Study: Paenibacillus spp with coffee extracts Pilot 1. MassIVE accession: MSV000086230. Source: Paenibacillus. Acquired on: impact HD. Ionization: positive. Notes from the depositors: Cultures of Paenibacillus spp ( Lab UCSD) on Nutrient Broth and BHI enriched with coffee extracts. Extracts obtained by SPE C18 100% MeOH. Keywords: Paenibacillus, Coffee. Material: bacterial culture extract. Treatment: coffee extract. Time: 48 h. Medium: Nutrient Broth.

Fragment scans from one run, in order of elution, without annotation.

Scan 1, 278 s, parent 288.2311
mzs = [160.0657, 202.1157, 203.1208, 204.1271, 245.1738, 246.1816, 247.1837, 258.1832, 288.2311]
intensities = [30, 688, 161, 27, 116, 121, 26, 25, 999]

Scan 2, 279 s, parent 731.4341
mzs = [70.0316, 86.0651, 120.0525, 155.0608, 173.0690, 175.0165, 182.0990, 195.0660, 295.1466, 324.1793, 335.2101, 389.2478, 411.1583, 437.2649, 459.2479, 487.2503, 505.2630, 506.2631, 507.2627, 520.3089, 521.3029, 572.3407, 618.3457, 619.3478, 620.3474, 621.3566, 729.4360, 731.4324]
intensities = [11, 13, 19, 10, 11, 10, 12, 21, 11, 16, 12, 11, 13, 25, 13, 14, 97, 25, 12, 24, 18, 61, 322, 129, 21, 12, 11, 999]

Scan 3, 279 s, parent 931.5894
mzs = [86.0651, 155.0594, 156.0618, 223.0902, 274.1419, 280.1166, 297.2060, 302.1378, 325.2017, 326.2046, 377.1732, 378.1769, 379.1804, 438.2908, 439.2935, 440.2929, 490.2607, 491.2656, 551.3768, 552.3821, 577.3808, 818.5020, 819.5123, 887.5614, 927.5600, 928.5680, 929.5559, 931.5887]
intensities = [55, 49, 10, 45, 17, 14, 22, 27, 176, 50, 213, 85, 15, 121, 75, 14, 18, 10, 26, 21, 10, 45, 17, 15, 18, 24, 13, 999]

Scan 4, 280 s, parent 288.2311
mzs = [110.0435, 160.0647, 202.1159, 203.1209, 204.1292, 232.1640, 245.1740, 246.1819, 258.1817, 288.2310]
intensities = [20, 22, 760, 166, 18, 18, 168, 138, 41, 999]

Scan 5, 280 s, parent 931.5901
mzs = [86.0662, 155.0603, 205.0795, 223.0913, 280.1124, 297.2048, 302.1429, 303.1419, 325.2023, 326.2050, 377.1738, 378.1769, 379.1772, 438.2920, 439.2931, 440.2929, 490.2572, 551.3749, 552.3847, 666.4257, 800.4898, 818.5026, 819.5234, 887.5636, 927.5564, 928.5543, 929.5665, 931.5880]
intensities = [55, 61, 11, 43, 19, 31, 27, 13, 150, 50, 230, 78, 19, 135, 77, 24, 16, 20, 31, 12, 11, 58, 12, 12, 43, 52, 22, 999]

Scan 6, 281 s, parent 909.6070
mzs = [154.1002, 182.0981, 183.0984, 201.1032, 267.1935, 272.1501, 295.1898, 296.1953, 309.1677, 366.2661, 394.2637, 395.2611, 477.3023, 478.3057, 491.2823, 495.3141, 496.3195, 562.3555, 576.3742, 577.3780, 578.3853, 590.3504, 591.3527, 594.3849, 595.3899, 665.4240, 666.4260, 778.5172]
intensities = [235, 845, 110, 83, 112, 76, 999, 134, 135, 113, 852, 173, 996, 260, 108, 469, 90, 93, 913, 321, 75, 100, 69, 244, 131, 566, 233, 130]

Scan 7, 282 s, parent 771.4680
mzs = [70.0312, 86.0658, 127.0613, 155.0593, 156.0617, 166.0652, 198.1295, 223.0916, 311.2255, 320.1499, 321.1519, 322.1547, 339.2178, 340.2189, 433.2379, 452.3049]
intensities = [41, 146, 47, 272, 20, 29, 25, 62, 23, 999, 191, 24, 241, 66, 42, 41]

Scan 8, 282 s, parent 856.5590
mzs = [86.0649, 155.0581, 196.1172, 198.1286, 199.1609, 227.1591, 309.2054, 311.2224, 312.2248, 320.1496, 321.1531, 322.1515, 339.2172, 340.2490, 396.3136, 397.3210, 403.1931, 405.2097, 422.2998, 424.3101, 425.3108, 426.3116, 433.2363, 452.3101, 537.3956, 538.3986, 853.4473, 854.3555]
intensities = [166, 61, 30, 103, 24, 87, 32, 999, 185, 375, 62, 27, 26, 24, 60, 21, 44, 29, 31, 781, 168, 30, 47, 27, 73, 33, 28, 23]

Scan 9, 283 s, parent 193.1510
mzs = [80.0176, 83.0294, 95.0310, 107.0324, 108.0398, 109.0477, 110.0440, 121.0495, 122.0564, 123.0164, 134.0706, 135.0671, 136.0747, 137.0814, 138.0417, 139.0440, 149.0842, 150.0922, 151.0999, 152.1035, 163.1011, 178.1260, 193.1507]
intensities = [41, 31, 50, 997, 467, 129, 115, 135, 22, 62, 38, 288, 253, 39, 385, 22, 95, 322, 999, 58, 32, 105, 430]

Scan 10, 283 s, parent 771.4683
mzs = [70.0323, 86.0658, 120.0544, 127.0623, 155.0589, 156.0602, 166.0633, 173.0667, 223.0914, 320.1491, 321.1515, 322.1532, 339.2191, 340.2232, 369.1831, 433.2406, 434.2383, 452.3062]
intensities = [53, 142, 21, 47, 219, 37, 48, 20, 54, 999, 154, 34, 170, 29, 24, 43, 20, 22]

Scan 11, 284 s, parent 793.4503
mzs = [195.0677, 295.1851, 327.1628, 335.2121, 454.7406, 455.2547, 548.3443, 568.3076, 569.3011, 632.3578, 646.3804, 647.3812, 648.3866, 791.4018, 791.4653, 793.4470]
intensities = [28, 31, 24, 22, 27, 21, 24, 30, 23, 21, 306, 102, 44, 28, 24, 999]

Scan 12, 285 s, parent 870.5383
mzs = [70.0321, 86.0654, 127.0608, 155.0588, 223.0903, 297.2056, 320.1497, 321.1525, 322.1544, 325.2021, 326.2062, 410.2943, 433.2403, 434.2415, 438.2909, 439.2937, 440.2982, 551.3773, 552.3847]
intensities = [36, 244, 22, 144, 38, 114, 908, 144, 25, 999, 173, 55, 88, 25, 862, 221, 28, 144, 50]
